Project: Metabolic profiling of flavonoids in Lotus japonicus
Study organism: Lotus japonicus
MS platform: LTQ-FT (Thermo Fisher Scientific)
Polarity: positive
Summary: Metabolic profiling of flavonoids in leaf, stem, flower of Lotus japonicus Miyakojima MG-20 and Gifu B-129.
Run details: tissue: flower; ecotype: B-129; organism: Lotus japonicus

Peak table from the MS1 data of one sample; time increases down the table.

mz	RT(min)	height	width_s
367.2334	51.62	9.1e3	79
275.4239	51.62	5.0e3	17
819.4157	51.62	4.7e3	26
855.5019	51.62	4.7e3	27
408.4930	51.68	2.3e4	239
1103.6599	51.68	1.9e4	88
551.3431	51.68	1.6e4	121
551.8520	51.68	1.2e4	35
367.2294	51.68	1.0e4	88
1029.8886	51.68	9.1e3	32
406.4957	51.68	8.5e3	57
367.2379	51.68	7.1e3	57
270.1368	51.68	5.7e3	223
275.4262	51.68	3.6e3	19
1361.1921	51.68	3.5e3	20
304.6467	51.68	2.9e3	23
1126.6851	51.75	8.9e3	29
816.9460	51.75	5.7e3	68
272.3266	51.75	4.3e3	19
812.4184	51.79	1.5e4	38
811.8951	51.79	4.1e3	22
410.4901	51.83	6.1e3	97
810.8737	51.83	5.2e3	32
275.4208	51.83	3.8e3	29
561.8279	51.89	4.0e3	49
611.2734	51.89	3.2e3	22
304.6413	51.95	1.9e4	25
376.0380	51.95	1.3e4	43
551.8572	52.00	7.9e3	73
409.9930	52.00	6.9e3	38
1163.6580	52.00	6.6e3	45
1164.5698	52.00	3.6e3	29
1361.6918	52.00	2.9e3	19
235.1804	52.10	2.0e4	30
420.6869	52.10	7.3e3	56
820.9945	52.10	6.5e3	88
405.7056	52.10	5.8e3	169
1164.6187	52.17	2.9e4	128
408.4888	52.17	1.3e4	115
1362.7610	52.17	1.3e4	37
271.6629	52.17	4.4e3	101
409.4915	52.21	1.5e4	108
272.3269	52.21	4.7e3	135
408.5012	52.21	3.3e3	30
815.0224	52.25	3.1e3	34
309.9974	52.30	1.3e4	31
1224.6260	52.36	7.1e3	38
305.1433	52.36	7.0e3	75
203.0948	52.36	5.7e3	92
1361.1887	52.36	4.1e3	26
1360.7548	52.41	3.5e4	32
407.4942	52.41	2.3e4	83
235.1804	52.41	2.1e4	32
1362.2603	52.41	2.0e4	51
818.9585	52.41	1.9e4	249
1166.6167	52.41	1.5e4	16
308.0007	52.41	1.1e4	44
562.3408	52.41	9.0e3	24
1119.6801	52.41	8.0e3	63
822.9750	52.46	1.2e4	40
1133.6536	52.46	8.3e3	122
854.9863	52.46	6.4e3	85
407.9922	52.46	4.9e3	105
272.3310	52.46	4.2e3	75
270.3082	52.46	3.9e3	57
409.4866	52.50	6.8e3	138
820.9548	52.50	6.4e3	120
1031.3867	52.50	5.6e3	32
482.9811	52.56	7.5e3	74
405.7127	52.56	5.5e3	60
408.9950	52.60	6.2e3	105
420.9339	52.60	5.5e3	151
407.4898	52.64	1.2e4	83
1162.6062	52.64	7.6e3	25
1134.6518	52.64	6.8e3	17
1046.2311	52.64	5.6e3	32
854.9980	52.64	4.9e3	73
1029.8894	52.68	1.1e4	101
1163.5652	52.68	6.2e3	25
271.6659	52.68	5.3e3	22
843.3772	52.73	2.4e4	237
551.8419	52.73	3.6e3	31
406.4978	52.82	6.3e3	14
561.8306	52.88	5.3e3	62
810.3754	52.88	4.8e3	45
1105.7077	52.93	5.2e3	73
582.3104	52.97	7.5e3	16
305.1427	52.97	6.8e3	60
407.4942	53.03	1.7e4	139
1048.2299	53.03	7.8e3	68
1133.1520	53.03	7.2e3	23
203.0952	53.03	6.3e3	63
814.9481	53.03	5.7e3	20
1101.5228	53.10	4.9e3	41
609.2575	53.10	4.6e3	46
1286.5557	53.10	3.8e3	20
280.4584	53.16	3.9e3	31
235.1804	53.22	1.5e4	27
420.6880	53.22	1.2e4	86
1030.3904	53.22	9.3e3	73
